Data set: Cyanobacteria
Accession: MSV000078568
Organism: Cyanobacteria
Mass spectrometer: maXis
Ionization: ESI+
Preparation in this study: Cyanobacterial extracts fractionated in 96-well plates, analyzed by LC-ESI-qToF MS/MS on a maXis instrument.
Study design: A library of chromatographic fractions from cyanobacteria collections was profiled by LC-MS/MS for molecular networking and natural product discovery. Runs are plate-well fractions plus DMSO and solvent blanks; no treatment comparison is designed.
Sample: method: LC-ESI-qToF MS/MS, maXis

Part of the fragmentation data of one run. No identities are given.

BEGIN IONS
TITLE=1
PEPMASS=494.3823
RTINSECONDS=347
107.0895 8
309.1693 14
313.2214 12
318.2361 9
318.7313 11
319.2271 9
320.7295 8
327.1831 8
327.2368 15
327.7345 16
336.2413 100
336.7428 45
337.2392 16
395.2222 8
401.1753 8
413.1664 8
428.2244 8
464.0320 9
END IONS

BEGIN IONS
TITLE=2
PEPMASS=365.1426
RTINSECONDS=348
179.1113 7
198.1263 6
220.9310 7
236.2140 7
257.1554 7
282.8488 8
285.2470 6
301.1912 8
314.7274 7
316.3713 7
317.7201 14
325.1035 8
325.2255 7
328.2582 6
328.7624 7
350.2792 7
363.2442 10
365.1374 100
END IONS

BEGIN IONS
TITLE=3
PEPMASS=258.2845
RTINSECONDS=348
109.1049 23
139.0488 24
147.9837 20
162.8207 20
188.9842 20
193.1077 25
197.2001 23
207.1031 19
215.0689 20
215.1798 21
224.1075 17
226.1231 23
229.7407 19
240.2657 19
247.1504 31
253.7233 25
256.2560 19
256.3011 100
END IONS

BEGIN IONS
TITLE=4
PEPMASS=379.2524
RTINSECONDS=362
115.9655 87
124.9969 83
145.0589 94
155.9763 85
157.0818 90
160.0012 92
206.1559 81
221.0223 94
272.1240 92
277.2166 88
305.2447 100
314.1736 98
316.8737 83
317.1252 85
319.0988 94
336.1689 85
343.1709 94
360.2868 88
END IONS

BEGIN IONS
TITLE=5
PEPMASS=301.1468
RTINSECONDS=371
125.0927 54
130.0603 60
177.7899 64
217.1988 59
220.9362 56
224.0121 74
225.2141 89
240.0959 57
248.1557 66
254.2211 67
258.2792 100
260.0259 74
268.1500 59
286.1080 61
291.1118 77
298.3517 60
299.3052 57
299.3479 67
END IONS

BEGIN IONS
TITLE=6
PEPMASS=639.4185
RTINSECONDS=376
149.0580 53
277.2167 79
289.1116 63
315.1508 54
319.1274 59
338.3401 57
341.2014 54
356.9101 100
367.0653 78
388.8266 59
410.1659 53
420.2023 57
494.2258 70
509.1587 54
513.5646 82
548.8331 55
564.1332 53
610.7985 57
END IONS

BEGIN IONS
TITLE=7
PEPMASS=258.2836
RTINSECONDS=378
107.0832 4
116.9320 4
118.9507 5
146.0723 4
149.1285 4
174.9643 4
176.9363 4
191.0415 4
197.7760 4
220.1091 3
221.1053 4
221.9910 4
222.9439 4
239.9971 4
251.1239 4
256.2638 7
256.2998 8
258.2808 100
END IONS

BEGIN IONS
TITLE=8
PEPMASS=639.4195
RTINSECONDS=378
152.9858 44
187.1172 47
195.0955 52
199.0937 59
220.9366 100
226.9514 44
241.0527 44
287.1472 45
293.2071 51
306.1223 45
306.8470 46
339.0506 59
366.1432 47
369.2228 73
569.3781 45
588.2425 57
598.8058 46
624.7328 48
END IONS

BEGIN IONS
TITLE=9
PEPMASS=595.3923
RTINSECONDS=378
122.0551 52
139.0768 58
169.0913 54
227.0455 54
256.9030 57
293.2057 80
308.2256 100
309.1907 54
325.2431 58
393.1870 58
437.6989 58
485.5438 53
492.4842 58
509.2603 64
509.7786 56
543.2990 62
550.0741 57
593.2344 63
END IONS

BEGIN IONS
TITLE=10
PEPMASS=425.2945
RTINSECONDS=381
171.0745 82
237.1662 100
241.0221 70
270.2792 72
282.0393 95
282.8588 72
285.1865 72
293.2036 77
313.2145 72
342.0774 100
346.8533 75
349.1837 74
375.7610 75
381.1915 81
386.2029 77
396.1844 72
407.2895 75
410.2470 79
END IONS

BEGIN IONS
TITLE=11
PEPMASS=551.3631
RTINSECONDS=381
166.9375 7
174.0601 8
181.0154 10
226.9528 8
307.2310 7
367.0734 8
381.2549 7
439.3998 8
441.3209 8
465.2485 8
467.2637 9
476.8117 8
477.4783 8
506.8223 8
519.4951 10
521.2611 8
549.3002 8
551.3549 100
END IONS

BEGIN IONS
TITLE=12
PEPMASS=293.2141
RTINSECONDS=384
97.1061 38
111.0007 64
135.1225 46
137.1310 50
145.1047 36
151.1160 45
155.0905 55
160.1354 100
231.8693 52
232.1573 47
233.0314 50
257.1522 52
273.2156 82
275.2072 60
277.2202 84
277.2668 41
278.2221 39
291.1879 41
END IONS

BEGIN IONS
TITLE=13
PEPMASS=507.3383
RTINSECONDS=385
123.1128 56
127.0375 61
164.1030 54
170.0971 49
175.1198 53
226.9558 49
243.1219 64
260.1190 57
283.3174 58
305.9032 52
369.1657 60
380.2451 60
381.1880 80
397.1767 62
421.2185 100
445.9695 62
468.9968 55
505.3008 61
END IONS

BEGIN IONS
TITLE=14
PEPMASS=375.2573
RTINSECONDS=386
105.0684 61
133.0873 65
139.0674 56
142.0783 60
152.0519 63
181.1224 65
215.1854 72
281.1174 60
288.9257 57
290.1584 66
290.9963 72
293.2034 100
318.1470 60
326.0045 56
337.7547 65
354.3731 57
372.7304 76
373.3185 56
END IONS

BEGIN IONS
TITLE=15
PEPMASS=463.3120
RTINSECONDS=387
127.0345 39
135.0993 33
143.0311 39
156.0807 32
168.0810 40
179.0016 100
199.0909 34
219.0972 99
220.0987 62
231.0758 32
242.9744 63
245.9767 50
291.2442 39
353.1940 33
381.7017 38
384.4283 35
419.1914 47
425.2067 32
END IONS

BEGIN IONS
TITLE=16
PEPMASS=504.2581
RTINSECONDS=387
189.0716 77
199.0095 64
227.1206 56
272.9325 56
277.0876 74
277.2202 60
381.1915 100
408.1291 59
418.8899 60
421.2137 92
422.2162 55
432.9860 55
445.2300 55
461.1554 55
465.5207 59
468.2978 59
478.2698 56
485.3487 59
END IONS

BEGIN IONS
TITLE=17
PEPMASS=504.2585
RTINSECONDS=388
107.0874 24
128.0369 27
145.1046 27
165.0936 28
172.0780 26
200.1020 39
232.0964 28
243.1229 30
259.1145 70
289.1862 27
295.3341 26
305.0544 27
360.2077 60
381.1908 56
421.2209 24
444.1639 26
497.2747 25
504.2513 100
END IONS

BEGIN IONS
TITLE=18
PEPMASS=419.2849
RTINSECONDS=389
127.0345 68
142.0570 49
174.1021 54
182.0585 58
188.0687 47
211.2421 54
239.1194 53
243.0903 58
293.1347 100
307.2169 54
309.0510 66
324.3574 50
331.1743 53
331.6671 66
333.1647 96
360.1701 61
381.1304 63
400.1953 53
END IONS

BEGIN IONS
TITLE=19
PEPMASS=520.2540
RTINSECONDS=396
461.2200 100
END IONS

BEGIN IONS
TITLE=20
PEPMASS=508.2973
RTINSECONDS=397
243.9508 5
248.1268 18
253.0993 7
269.1343 13
284.2866 5
286.0039 5
325.2400 5
362.1888 10
366.2008 9
367.1688 5
381.1868 7
392.3120 6
441.1539 6
487.1685 5
488.6895 5
506.1699 5
506.3182 18
508.2897 100
END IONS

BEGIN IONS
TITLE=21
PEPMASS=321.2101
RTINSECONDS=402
151.1183 68
160.1096 86
162.9687 65
185.1163 100
207.0429 65
214.2523 68
217.2046 89
283.2135 70
286.2426 63
289.0746 74
319.1571 53
319.1999 88
319.2556 72
END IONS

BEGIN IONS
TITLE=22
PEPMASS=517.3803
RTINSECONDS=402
108.0142 67
137.1310 100
216.0768 79
220.1742 69
265.9255 72
301.9410 66
309.1699 72
320.2699 67
327.8470 60
347.1238 66
363.1904 71
411.2915 76
429.1928 66
437.1289 81
442.2619 79
471.1370 62
477.8826 62
515.3074 83
END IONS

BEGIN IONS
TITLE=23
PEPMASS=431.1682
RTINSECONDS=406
101.0000 11
131.0905 14
134.1041 10
158.9613 12
167.9753 12
226.9512 12
233.1589 10
235.2146 11
292.9211 11
321.2179 12
345.0837 10
352.2633 14
373.1955 13
375.2321 10
388.3953 11
392.1224 11
429.1607 100
429.3175 89
END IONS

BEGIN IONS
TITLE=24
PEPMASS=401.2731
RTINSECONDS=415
135.0044 60
202.9566 98
210.1182 67
252.1183 85
277.9230 75
288.3170 80
323.1575 63
323.2326 68
327.1661 63
335.2137 62
339.2192 75
355.2014 65
358.7209 100
368.8710 62
394.9569 62
398.3140 75
399.2321 68
399.2736 75
END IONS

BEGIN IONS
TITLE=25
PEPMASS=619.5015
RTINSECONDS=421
155.8173 7
190.9893 9
193.1212 7
240.1821 7
278.8893 8
293.2097 14
318.2037 7
321.2393 100
322.2460 25
323.2425 7
345.2055 7
351.2547 12
406.1732 7
449.2197 7
568.0824 9
596.3359 7
616.4235 7
617.4615 8
END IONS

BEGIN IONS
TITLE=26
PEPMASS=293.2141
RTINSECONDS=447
112.0768 38
123.0466 41
150.0975 38
151.1111 36
158.9634 44
160.1333 100
161.1388 45
179.1379 37
199.0630 46
224.0658 36
226.9466 35
231.1213 46
236.0243 55
254.8658 35
266.1431 42
275.1862 35
291.1883 44
291.2240 42
END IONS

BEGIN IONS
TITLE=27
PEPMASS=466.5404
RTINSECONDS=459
107.9645 8
149.0630 7
155.1053 9
215.1301 8
219.1006 7
242.2834 7
286.3134 7
287.1660 9
288.9292 10
312.2149 9
330.9050 8
337.2028 9
353.2652 9
356.9142 9
371.9164 8
393.0847 9
404.2746 8
466.5334 100
END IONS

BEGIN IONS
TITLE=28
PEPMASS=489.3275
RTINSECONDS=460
133.0989 48
158.9032 47
194.1239 47
216.9308 57
219.0999 100
220.9457 74
238.0619 51
241.1734 49
260.8900 49
366.1511 47
383.1700 58
401.1794 54
422.1919 49
452.3216 47
469.1305 54
486.1057 47
487.2944 66
487.3536 52
END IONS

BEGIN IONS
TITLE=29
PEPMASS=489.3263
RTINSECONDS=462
193.1198 67
235.0986 36
236.1128 41
237.1047 43
288.9179 36
288.9561 41
326.9071 46
338.7100 38
338.9958 44
354.9128 37
372.2080 37
451.3145 43
452.1859 57
469.2596 45
487.1015 39
487.2964 100
487.3623 89
487.5227 44
END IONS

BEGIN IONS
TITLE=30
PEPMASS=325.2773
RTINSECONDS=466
133.0989 61
144.9824 48
179.0340 51
224.1611 48
249.1474 60
267.2090 61
269.1352 63
282.9390 47
286.3090 71
301.0252 85
307.2901 48
309.2889 48
323.1363 69
323.3526 100
END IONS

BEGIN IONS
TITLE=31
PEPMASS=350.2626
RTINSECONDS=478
187.8259 40
203.1893 51
211.0142 50
214.9141 47
215.0425 49
217.0140 40
236.1986 57
249.1568 57
256.9638 36
284.9612 59
291.2104 42
293.1835 41
303.8356 46
313.2830 45
316.2437 40
348.2000 42
348.2842 73
350.2619 100
END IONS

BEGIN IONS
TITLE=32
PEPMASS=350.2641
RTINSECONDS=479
112.0326 98
220.9250 96
236.9486 88
239.2355 75
277.1309 73
282.9018 67
310.8485 98
313.2779 96
326.6735 100
348.3672 90
END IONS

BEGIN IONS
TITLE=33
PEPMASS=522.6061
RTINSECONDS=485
201.8920 75
284.2930 73
288.9224 59
334.3473 71
412.8711 83
455.2509 100
455.4973 66
480.3133 68
480.3526 69
489.4989 78
502.1062 68
502.2712 69
508.4138 71
END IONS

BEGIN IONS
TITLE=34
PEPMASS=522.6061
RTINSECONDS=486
135.0518 77
171.1525 72
270.3073 93
293.0437 62
315.1404 64
333.1437 80
352.3604 100
384.9162 62
409.9363 62
441.3499 77
448.4356 67
480.4790 87
480.8586 80
498.4889 66
504.2534 64
519.3314 62
520.3737 75
520.5894 71
END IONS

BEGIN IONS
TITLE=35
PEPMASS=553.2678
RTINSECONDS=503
212.7605 83
223.1670 70
265.7892 93
268.3261 70
274.1307 82
288.9221 74
352.2858 76
362.2618 78
450.2034 83
451.3528 100
483.3058 78
496.6937 74
518.3071 72
529.8703 72
537.3593 82
551.2676 94
551.3076 91
551.3530 87
END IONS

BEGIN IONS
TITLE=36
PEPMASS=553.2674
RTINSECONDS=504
111.0402 85
162.9983 62
193.1738 63
200.9711 85
206.1131 71
226.9436 58
277.8865 60
299.2046 77
327.2093 71
344.8654 71
350.9234 97
353.7850 74
362.9285 68
385.1621 63
493.5712 77
508.5706 66
550.5903 69
551.3492 100
END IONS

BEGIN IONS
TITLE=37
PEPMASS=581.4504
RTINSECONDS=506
190.9231 55
226.9554 46
232.2205 51
243.9410 46
262.9091 47
263.1296 84
280.9036 57
281.1671 49
293.2138 54
311.2201 100
330.9168 47
444.8895 49
547.4211 49
549.1453 58
561.3003 49
579.0541 68
579.3625 46
579.4181 63
END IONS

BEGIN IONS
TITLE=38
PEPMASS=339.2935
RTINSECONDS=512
128.9483 20
149.8487 20
178.1376 20
184.8726 20
198.0756 24
198.9028 29
201.1602 18
214.8965 19
262.0838 24
275.1034 18
285.1458 21
300.2245 18
321.2963 19
326.0871 35
337.1065 100
337.2610 20
END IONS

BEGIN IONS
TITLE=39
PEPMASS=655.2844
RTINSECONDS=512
226.9623 8
337.0988 8
338.8492 8
338.9847 9
339.2858 100
339.3282 8
339.6519 7
340.0995 7
340.2908 51
341.2873 12
424.2252 8
458.0364 7
486.8691 7
539.3030 7
578.2502 7
611.7925 7
638.4571 7
655.2942 11
END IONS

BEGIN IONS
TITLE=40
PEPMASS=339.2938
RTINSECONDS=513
105.8675 26
173.0741 25
185.1000 40
220.2007 27
240.1082 27
245.8285 29
247.1283 26
259.0095 34
273.1791 35
318.2641 27
319.7713 27
320.3070 34
337.1060 100
337.2684 31
337.3598 29
337.7876 24
END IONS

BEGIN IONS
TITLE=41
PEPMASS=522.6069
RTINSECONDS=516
168.1817 40
220.9278 45
252.9660 51
255.2788 38
257.8226 36
270.3141 100
271.3271 38
288.9181 34
432.3361 35
438.3197 52
457.3340 43
472.6674 43
478.8576 34
479.3498 69
498.4956 42
509.3880 39
520.2389 34
520.5916 36
END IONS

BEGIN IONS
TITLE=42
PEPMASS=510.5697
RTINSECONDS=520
147.1133 8
184.8835 9
206.8997 9
226.9497 9
243.9443 9
256.2592 9
256.3028 10
282.3165 10
282.3500 12
293.2175 9
296.2172 9
318.1683 9
378.8956 9
431.1740 10
440.1441 9
508.0996 9
508.2859 8
508.5804 100
END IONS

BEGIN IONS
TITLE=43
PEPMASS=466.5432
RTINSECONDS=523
135.0575 92
179.0738 96
239.1469 81
243.2918 77
245.9657 73
275.8862 79
279.8706 77
299.2906 79
318.6937 85
345.3866 79
359.9545 73
362.9171 75
385.1815 83
431.2853 100
442.1988 73
445.1919 94
END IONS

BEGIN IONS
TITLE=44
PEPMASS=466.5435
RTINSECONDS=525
172.0100 91
194.9259 82
203.1806 76
220.1061 93
240.8858 91
242.2824 47
259.9385 100
260.8929 65
320.9003 75
322.3958 71
352.2742 64
353.8545 58
372.2653 65
386.3620 64
425.7812 80
463.2601 67
463.8129 73
464.3078 85
END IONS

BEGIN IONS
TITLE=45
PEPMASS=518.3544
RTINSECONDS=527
289.0237 28
319.1950 28
380.3225 37
384.2253 33
401.8491 32
418.3279 27
451.2383 27
477.3300 27
479.2930 37
507.8484 31
515.3531 52
515.3954 100
515.5150 32
516.3069 22
516.3688 29
516.5412 28
END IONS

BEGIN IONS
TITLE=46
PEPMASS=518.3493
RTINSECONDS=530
112.0873 43
190.9234 47
235.1292 45
270.3118 100
283.0929 38
414.3079 42
446.1460 59
448.2672 40
484.0541 38
485.2678 43
507.4853 43
515.3702 80
515.3978 45
516.4781 38
END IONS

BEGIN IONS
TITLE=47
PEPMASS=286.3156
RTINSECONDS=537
44.9135 2
75.9278 2
130.0489 2
145.0494 2
152.0567 3
157.1542 2
284.2947 100
END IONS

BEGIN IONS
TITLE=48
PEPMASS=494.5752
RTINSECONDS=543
158.9631 29
202.0954 25
209.7634 26
222.9734 27
226.9507 60
242.2874 42
267.2835 26
288.9232 47
294.9372 24
362.0909 26
362.9321 30
370.1294 25
379.9186 22
385.2595 27
437.2531 25
474.8110 24
491.3107 26
492.5441 100
END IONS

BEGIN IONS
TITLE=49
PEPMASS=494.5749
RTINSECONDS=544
151.9561 67
190.9012 64
220.0618 66
288.9229 80
310.8762 64
379.1279 64
381.2941 90
382.7130 98
385.2323 64
400.7087 67
428.1829 70
451.3523 67
455.3737 72
485.2675 77
486.3422 64
487.8971 69
491.5482 82
492.5481 100
END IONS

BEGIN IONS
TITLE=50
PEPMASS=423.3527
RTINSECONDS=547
106.1133 48
133.0482 49
216.9405 39
220.9395 48
226.9554 100
232.0416 58
286.2961 46
288.9195 30
307.8238 48
316.7354 43
320.1662 66
335.1953 40
357.1456 42
365.8345 39
END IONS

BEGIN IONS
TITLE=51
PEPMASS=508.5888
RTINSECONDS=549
171.1263 66
224.2413 46
239.9446 49
256.2672 100
283.3204 46
306.8957 65
308.8058 54
314.2857 48
336.0814 51
359.2223 67
361.6518 48
366.4134 51
368.1107 50
403.2784 54
425.3665 70
465.2558 52
499.7983 48
506.5706 52
END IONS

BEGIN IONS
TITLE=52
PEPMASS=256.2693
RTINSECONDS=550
47.8972 65
109.0965 77
123.0531 84
130.1238 95
145.9688 75
162.0544 98
183.2094 74
185.1568 86
189.1810 97
194.1209 93
213.9231 70
214.2230 95
231.8811 74
238.0955 84
238.1692 72
238.2367 77
238.2890 82
244.7749 100
END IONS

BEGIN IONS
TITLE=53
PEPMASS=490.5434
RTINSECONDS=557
183.9076 54
220.9377 49
226.9553 49
239.0820 48
249.0998 46
284.9036 46
288.9253 100
332.7910 48
356.9210 46
368.8783 43
381.2883 51
403.1022 57
425.2348 46
435.2203 50
470.8123 43
487.2199 77
487.3561 45
488.8365 58
END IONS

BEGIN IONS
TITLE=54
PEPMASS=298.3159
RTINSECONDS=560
102.0889 9
184.8902 10
209.1556 9
230.9878 8
256.2644 100
256.3098 9
257.2635 21
296.2957 8
END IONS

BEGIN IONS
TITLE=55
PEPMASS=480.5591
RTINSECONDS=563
122.0593 100
136.0886 64
239.2421 66
443.0316 64
463.4054 85
463.4354 59
478.5371 64
END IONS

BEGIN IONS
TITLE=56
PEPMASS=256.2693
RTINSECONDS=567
54.8930 78
87.0548 54
107.9727 83
109.1027 59
122.1034 100
125.0659 54
141.0434 88
143.0001 70
173.1395 68
192.0055 62
209.1298 81
222.9290 57
228.1684 70
232.1691 81
237.1138 58
238.2583 61
END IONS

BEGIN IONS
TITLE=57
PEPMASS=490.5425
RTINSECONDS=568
194.9731 63
218.9119 52
226.9465 45
238.2552 43
275.1430 54
288.9203 61
303.0830 51
309.1907 42
401.1670 54
434.2414 42
448.3258 43
488.3236 61
490.5378 100
END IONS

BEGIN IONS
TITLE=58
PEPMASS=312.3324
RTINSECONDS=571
142.1399 68
143.1453 74
149.1309 74
151.1451 83
175.9839 100
227.0125 83
229.0110 70
235.2389 68
245.1175 68
250.9094 81
253.9100 75
274.8789 89
310.3043 98
END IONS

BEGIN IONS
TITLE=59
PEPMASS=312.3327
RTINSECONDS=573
104.0611 84
107.9666 92
130.1194 88
149.0557 100
158.9611 76
221.0551 94
257.1840 80
268.2707 90
296.2619 80
297.7711 80
310.1293 62
310.2277 78
310.3080 74
END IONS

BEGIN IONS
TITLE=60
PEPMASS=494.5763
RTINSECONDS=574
158.9693 36
181.0769 36
188.1041 36
226.9515 67
235.0681 51
242.2810 62
334.3253 44
351.3487 40
362.9305 92
364.3480 51
381.2973 32
395.2023 34
404.7507 33
449.3740 37
453.8124 58
491.3278 34
491.5413 100
492.5530 58
END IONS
